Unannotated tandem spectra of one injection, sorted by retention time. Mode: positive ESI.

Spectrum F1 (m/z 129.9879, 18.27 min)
Large (above 30% of base peak)	85.9968; 121.9665; 71.0618
Medium (10-30%)	62.9818; 89.0637; 87.0908; 86.0372; 73.0287; 88.1123; 129.9915
Small (below 10%)	60.9310; 74.0959; 65.0132; 62.9383; 115.0263

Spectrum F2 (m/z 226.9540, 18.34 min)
Large (above 30% of base peak)	90.9777
Medium (10-30%)	62.9305; 212.0735; 79.0521; 144.0791; 124.0243; 116.9756
Small (below 10%)	126.9721; 80.0475; 130.9509; 160.0759; 184.0820; 129.0470; 70.0638; 210.1271; 211.1252; 185.0936; 124.0877; 184.1122; 187.1235; 76.0324; 120.0821

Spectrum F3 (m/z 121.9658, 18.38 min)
Large (above 30% of base peak)	62.9296
Medium (10-30%)	64.9277; 80.0508; 67.0297; 66.0343
Small (below 10%)	69.0439; 105.0453; 83.0563; 89.0367; 107.0527; 95.0482; 106.0650; 63.0152; 84.0158

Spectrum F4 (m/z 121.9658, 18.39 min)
Large (above 30% of base peak)	62.9294; 64.9276
Medium (10-30%)	80.0492
Small (below 10%)	95.0509; 77.0402; 65.0380; 66.0354; 63.0239; 79.0401

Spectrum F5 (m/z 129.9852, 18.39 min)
Large (above 30% of base peak)	85.9974
Medium (10-30%)	121.9659; 74.0974; 87.0917; 112.0975; 129.9855; 61.0478; 88.0757; 62.9807; 70.0655
Small (below 10%)	114.0520; 87.0002; 71.0604; 88.1120; 62.9297; 72.9354; 103.9585; 115.0775; 72.0665; 65.9341; 89.0893

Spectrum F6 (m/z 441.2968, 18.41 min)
Large (above 30% of base peak)	441.2973
Small (below 10%)	265.9625; 304.9744; 439.3022; 226.9515; 272.9206; 439.2280; 306.8938; 439.3465; 107.9671; 270.9791; 226.9788; 216.9244; 218.9176; 307.9715; 438.2932; 427.3764; 239.1666; 439.1351; 173.0767; 394.9340; 428.2968

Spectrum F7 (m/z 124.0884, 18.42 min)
Large (above 30% of base peak)	64.9278
Medium (10-30%)	107.0607; 80.0508; 93.0590; 95.0493; 108.0649; 78.0336
Small (below 10%)	66.0342; 68.0126; 106.9047; 44.9975

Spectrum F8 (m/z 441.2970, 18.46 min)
Large (above 30% of base peak)	441.2975
Small (below 10%)	304.9731; 265.9618; 226.9516; 439.3038; 427.3011; 266.9628; 306.8912; 438.1923; 439.3421; 352.0715; 274.9184; 374.9193; 438.2309; 438.3165; 305.9794; 354.8981; 101.1144; 439.1998; 275.8806; 313.9146; 129.9872

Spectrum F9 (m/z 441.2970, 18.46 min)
Large (above 30% of base peak)	129.9873; 85.9983
Medium (10-30%)	90.9765; 176.0671; 245.0937; 408.2805; 239.0237; 107.0853; 238.0603; 262.1629; 153.0384; 175.1566; 375.1930; 124.1218; 184.8918; 238.1756; 102.1255; 177.0693; 425.3020; 89.0593; 246.1407; 398.1128

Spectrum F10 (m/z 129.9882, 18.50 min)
Large (above 30% of base peak)	85.9979
Medium (10-30%)	121.9659; 129.9857; 88.1127; 71.0485; 87.0003; 86.0966; 70.0643; 74.1001; 87.0914
Small (below 10%)	88.0749; 89.0714; 59.0603; 85.0653; 57.0706; 71.0618; 103.9581; 62.9858; 85.0414

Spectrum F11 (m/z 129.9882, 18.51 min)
Large (above 30% of base peak)	62.9287
Medium (10-30%)	78.0407; 75.0229
Small (below 10%)	113.4137; 54.7480

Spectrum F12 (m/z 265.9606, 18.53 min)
Large (above 30% of base peak)	85.9977; 90.9760; 62.9831; 197.0974
Medium (10-30%)	108.0816; 168.0717; 197.1889; 169.0819; 223.1048; 94.0705; 57.9343; 248.1214; 103.0540; 198.1086; 114.1249; 111.0546; 84.0474; 179.0873; 122.0973; 154.0652; 166.1580; 248.0688

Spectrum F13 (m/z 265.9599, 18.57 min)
Large (above 30% of base peak)	129.9876; 85.9979; 90.9765
Medium (10-30%)	227.1324; 109.0767; 91.0545; 108.0799; 211.1202; 62.9825; 198.1059; 162.0780; 99.0448; 136.1223; 69.0741; 83.0585; 131.0587; 196.0602; 194.0947; 196.1181; 197.1329; 87.9830; 116.0526

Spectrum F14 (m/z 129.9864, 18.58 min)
Large (above 30% of base peak)	85.9972; 74.0966
Medium (10-30%)	121.9648; 62.9807; 70.0648; 70.0467; 111.0940; 129.9885; 62.9924; 87.0860
Small (below 10%)	87.0001; 59.0860; 88.1118; 75.1029; 62.9274; 85.0419; 88.0790; 104.0262; 80.9400; 87.9122; 120.9613; 112.0986

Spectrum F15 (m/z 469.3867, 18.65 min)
Large (above 30% of base peak)	469.3859
Medium (10-30%)	401.9369; 265.9626
Small (below 10%)	333.9526; 226.9518; 467.3365; 304.9743; 467.2353; 467.3832; 336.9263; 294.9493; 402.9425; 302.9123; 335.9549; 401.9919; 429.3223; 427.3000; 278.9878; 267.9684; 467.1670; 232.8931; 453.2445

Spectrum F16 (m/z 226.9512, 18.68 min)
Large (above 30% of base peak)	90.9770
Medium (10-30%)	116.9731; 66.0433; 118.0639; 148.0890; 131.0604; 108.0468
Small (below 10%)	98.1028; 91.0160; 142.0665; 82.0648; 212.1171; 109.1006; 184.0951; 195.1015; 69.0701; 119.0604; 128.9651; 171.1080; 119.9498; 130.0512; 210.0955

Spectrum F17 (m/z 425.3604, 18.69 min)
Large (above 30% of base peak)	425.3598
Small (below 10%)	90.9764; 258.8890; 255.9334; 190.9010; 423.3420; 288.1470; 354.8951; 270.9773; 357.1497; 423.2496; 423.3810; 260.9294; 320.9437; 276.8961; 357.1761; 423.2936; 337.8092; 423.2020; 293.2034; 339.1550; 151.0343

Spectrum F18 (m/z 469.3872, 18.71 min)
Large (above 30% of base peak)	469.3865; 401.9359; 265.9642; 467.3701
Medium (10-30%)	333.9520; 266.9632; 467.3299; 302.9159; 226.9528; 430.0718; 304.9749; 467.2473; 233.9129
Small (below 10%)	467.1696; 385.1582; 129.9880; 467.2051; 158.9638; 301.9150; 467.4116; 362.9298; 216.9241

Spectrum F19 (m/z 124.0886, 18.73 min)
Large (above 30% of base peak)	64.9278; 80.0486; 83.0632
Medium (10-30%)	65.0416; 66.0205; 66.0340; 67.0294; 64.9479; 77.0369; 91.0375; 64.0252; 124.0847; 110.0839; 107.0607
Small (below 10%)	110.9780; 68.0310; 100.8978; 46.0218

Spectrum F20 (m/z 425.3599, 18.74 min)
Large (above 30% of base peak)	425.3608
Medium (10-30%)	258.8897; 423.3401; 226.9495
Small (below 10%)	423.2682; 423.3696; 423.2419; 423.2054; 423.3006; 255.9351; 337.8544; 260.9333; 259.9150; 354.8966; 339.1543; 336.9453; 90.9806; 243.9419; 343.9877; 275.1227; 361.2477; 382.2295

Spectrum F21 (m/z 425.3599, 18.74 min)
Large (above 30% of base peak)	90.9768; 129.9867; 80.9476; 184.8890; 69.0698; 149.1171; 85.9972; 238.1324; 185.1155; 71.0839; 124.0859; 141.1364; 380.4224; 82.9440; 278.0720; 167.1048; 325.1835; 372.2054; 382.1419; 213.0692; 231.1185; 423.2855

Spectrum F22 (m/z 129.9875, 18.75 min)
Large (above 30% of base peak)	85.9993; 103.9543; 121.9664; 129.9883
Medium (10-30%)	62.9815; 87.0930; 88.1106; 70.0650; 75.0999; 83.0487; 72.0811
Small (below 10%)	70.9422; 86.9271; 71.0575

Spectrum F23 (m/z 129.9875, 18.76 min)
Large (above 30% of base peak)	77.0382; 62.9302
Medium (10-30%)	74.0140; 105.0442; 120.0523
Small (below 10%)	78.0563; 45.9613

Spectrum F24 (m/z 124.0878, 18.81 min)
Large (above 30% of base peak)	64.9273; 80.0492
Medium (10-30%)	77.0383; 108.0683; 107.0607
Small (below 10%)	78.0422; 66.0374; 68.0599; 124.0871; 108.1082; 47.0424

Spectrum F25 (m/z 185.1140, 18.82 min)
Large (above 30% of base peak)	57.9347; 116.9715; 59.9309
Medium (10-30%)	62.9324; 85.9403; 116.9833; 106.0652; 108.0468; 171.1075; 103.0496; 146.0674; 75.9610; 126.9711; 132.9459; 75.9440; 171.0752; 102.0919; 117.0555; 119.0670; 105.9481; 60.9369; 118.9691

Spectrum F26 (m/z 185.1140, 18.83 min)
Large (above 30% of base peak)	57.9348; 59.9304
Medium (10-30%)	58.9427; 103.0524; 115.0565
Small (below 10%)	128.0687; 77.9420; 65.0413; 93.0630; 129.9588; 142.0554; 70.0665; 117.0533; 74.9371; 81.0338; 107.9974; 67.0293; 75.9469; 116.0582; 153.0558; 96.0704; 89.0453

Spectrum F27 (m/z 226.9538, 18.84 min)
Large (above 30% of base peak)	90.9761
Medium (10-30%)	119.0590; 210.1037; 118.9669; 116.9709; 118.0653
Small (below 10%)	183.0934; 114.9575; 117.9870; 136.0445; 79.0558; 152.0472; 90.0357; 121.9651; 57.9336; 79.0276; 185.0835; 181.0797; 170.0975; 183.1137; 115.0297; 125.0975

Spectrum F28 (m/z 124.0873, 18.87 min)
Large (above 30% of base peak)	64.9275
Medium (10-30%)	80.0512; 64.0178; 95.0585; 66.0333; 77.0493

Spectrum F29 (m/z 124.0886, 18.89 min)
Large (above 30% of base peak)	64.9277; 80.0490
Medium (10-30%)	65.0262; 107.0598; 78.0337; 92.0522; 66.0395; 77.0396; 90.0343; 108.0737
Small (below 10%)	61.0054; 62.9277; 100.0537

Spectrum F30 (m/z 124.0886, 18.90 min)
Large (above 30% of base peak)	64.9273; 80.0509; 64.0165; 120.0739
Medium (10-30%)	62.0462; 67.0287; 78.0423; 62.9290; 63.0224; 64.0256; 79.0418; 81.0510
Small (below 10%)	73.0495; 48.9360

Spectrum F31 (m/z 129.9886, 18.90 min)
Large (above 30% of base peak)	85.9990; 62.9818; 74.0965; 121.9659; 88.1135
Medium (10-30%)	115.0779; 86.0138; 62.9303; 70.0650; 89.0711; 73.0265; 86.0963; 84.0806

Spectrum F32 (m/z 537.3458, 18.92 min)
Large (above 30% of base peak)	537.3385
Medium (10-30%)	129.9881
Small (below 10%)	90.9764; 186.0853; 158.9652; 199.0926; 85.9982; 197.9783; 287.1487; 142.0607; 132.9874; 425.2129; 156.0766; 107.9665; 121.0996; 151.9699; 161.0184; 111.0418; 122.0883; 83.0108; 123.9402; 227.1277

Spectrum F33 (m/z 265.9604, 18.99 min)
Large (above 30% of base peak)	85.9972; 129.9871; 107.0852; 227.1102; 67.0529
Medium (10-30%)	62.9814; 90.9770; 156.9617; 184.0862; 211.0932; 69.0693; 76.9333; 185.0724; 219.0785; 121.0986; 204.1770; 148.0885; 188.1290; 87.0031; 140.1075; 253.1790; 138.0852

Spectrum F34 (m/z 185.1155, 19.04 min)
Large (above 30% of base peak)	116.9727; 57.9346; 118.9682; 59.9302
Medium (10-30%)	84.9475; 170.0955; 58.9421; 60.9285; 75.9465; 98.9688; 98.9578; 91.0523; 110.9407; 146.1101; 128.0595; 104.0509; 119.0608; 142.0660; 127.9624; 127.0293; 146.0751; 63.0226

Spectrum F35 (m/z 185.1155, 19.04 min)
Large (above 30% of base peak)	57.9351; 59.9312
Medium (10-30%)	89.0375; 85.9422; 91.0576; 62.9302; 78.0522; 65.0246; 116.9762; 87.9355; 129.0509; 67.0418; 170.0709; 130.0598; 154.0652; 143.0549; 92.9479; 62.9441; 66.0514; 84.9461; 98.9618
Small (below 10%)	64.9257

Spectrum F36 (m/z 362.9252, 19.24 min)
Large (above 30% of base peak)	90.9771
Medium (10-30%)	91.0541; 223.1322
Small (below 10%)	346.1705; 316.1475; 210.0997; 201.1240; 233.1246; 252.1973; 289.1861; 239.0908; 345.0530; 92.0566; 100.1124; 85.9989; 157.0628; 193.0991; 194.0956; 295.1479; 117.0706; 145.0856; 177.0927

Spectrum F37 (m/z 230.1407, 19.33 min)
Large (above 30% of base peak)	107.0609; 66.0341; 124.0874; 149.0824; 148.0876
Medium (10-30%)	83.0614; 172.0855; 108.0671; 80.0495; 102.9555; 132.0679; 68.0492
Small (below 10%)	78.0337; 106.0664; 170.0717; 118.0880; 118.9650; 172.1036; 59.9310; 128.9652; 77.0390; 116.9534

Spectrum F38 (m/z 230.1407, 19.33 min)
Large (above 30% of base peak)	66.0343; 124.0858; 83.0597; 67.0291; 59.9301
Medium (10-30%)	107.0594; 149.0843; 61.9279; 87.9387; 92.0491; 120.9631; 57.9349; 104.0509; 67.9348; 141.0687; 91.0536; 172.0940; 108.0582; 93.0445; 77.0394; 118.9699; 160.0836

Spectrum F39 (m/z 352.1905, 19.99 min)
Large (above 30% of base peak)	347.1902; 329.1764; 331.8565; 313.8484; 323.3526; 312.1641; 324.3728; 336.8880; 316.8622; 323.8791; 311.9191; 316.3746; 311.1678; 338.8714; 341.3546; 307.0127; 310.8640; 321.9223; 294.8741; 313.3804; 304.8533; 321.3965

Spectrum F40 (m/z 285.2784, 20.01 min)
Large (above 30% of base peak)	72.9370; 143.8597
Medium (10-30%)	180.8883; 144.8682; 161.8683; 128.8713; 118.9436; 128.9388; 193.8579; 208.8699; 189.8768; 90.9480; 187.8574; 71.9391; 67.9349; 112.8989; 171.8700; 67.0555; 71.9303; 131.9623; 162.8769; 111.8670

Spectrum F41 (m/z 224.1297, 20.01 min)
Large (above 30% of base peak)	224.1280; 222.1142
Medium (10-30%)	182.9599; 178.1232; 95.0843; 141.9585; 159.9709; 97.1003; 184.9853; 200.9727; 184.9605; 204.9531; 161.9461
Small (below 10%)	182.9881; 211.9436; 165.0537; 125.9659; 200.0039; 212.9596; 183.9259; 221.9586; 195.1274

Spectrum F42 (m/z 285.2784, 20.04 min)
Large (above 30% of base peak)	285.2797; 264.8744; 282.8829; 246.8631
Medium (10-30%)	262.8781; 244.8823; 69.0697; 244.8656; 71.0848; 260.8953
Small (below 10%)	261.8169; 242.9074; 254.0825; 252.9095; 266.8947; 194.0171; 259.8932; 111.0791; 85.0624; 280.8916; 215.2003; 265.0850

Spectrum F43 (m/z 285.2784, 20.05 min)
Large (above 30% of base peak)	72.9372; 100.9334; 177.8831; 179.8796; 55.9335
Medium (10-30%)	90.9485; 177.8641; 90.9025; 109.8728; 84.9601; 128.8723; 170.9127; 77.0388; 188.9279; 188.8677; 200.9332; 197.8867; 73.9375; 92.9008; 128.9382; 172.8717; 72.9521

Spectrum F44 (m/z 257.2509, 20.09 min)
Large (above 30% of base peak)	257.2484
Medium (10-30%)	103.0758; 85.1012
Small (below 10%)	235.8761; 97.1016; 89.0581; 87.0791; 229.9147; 167.0677; 219.1887; 159.9688; 214.9204; 115.0737; 217.9442; 117.0923; 214.8985; 235.9126; 98.1044; 83.0866; 145.1209; 237.0922; 248.0884

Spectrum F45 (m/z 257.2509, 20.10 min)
Large (above 30% of base peak)	72.9368; 189.8669
Medium (10-30%)	234.8305; 180.9060; 224.8424; 192.9270; 205.8764; 84.9623; 123.1264; 188.8668; 52.9514; 160.9226; 97.9666; 101.0182; 133.9929; 246.8261; 67.9469; 83.1006; 71.9289; 74.9404; 157.0996; 190.8799

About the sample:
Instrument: impact
Method: RP UPLC C18, Bruker impact II qTOF
Run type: blank
Project: qTOF data for P. camemberti grown with E. coli or P. psychrophila
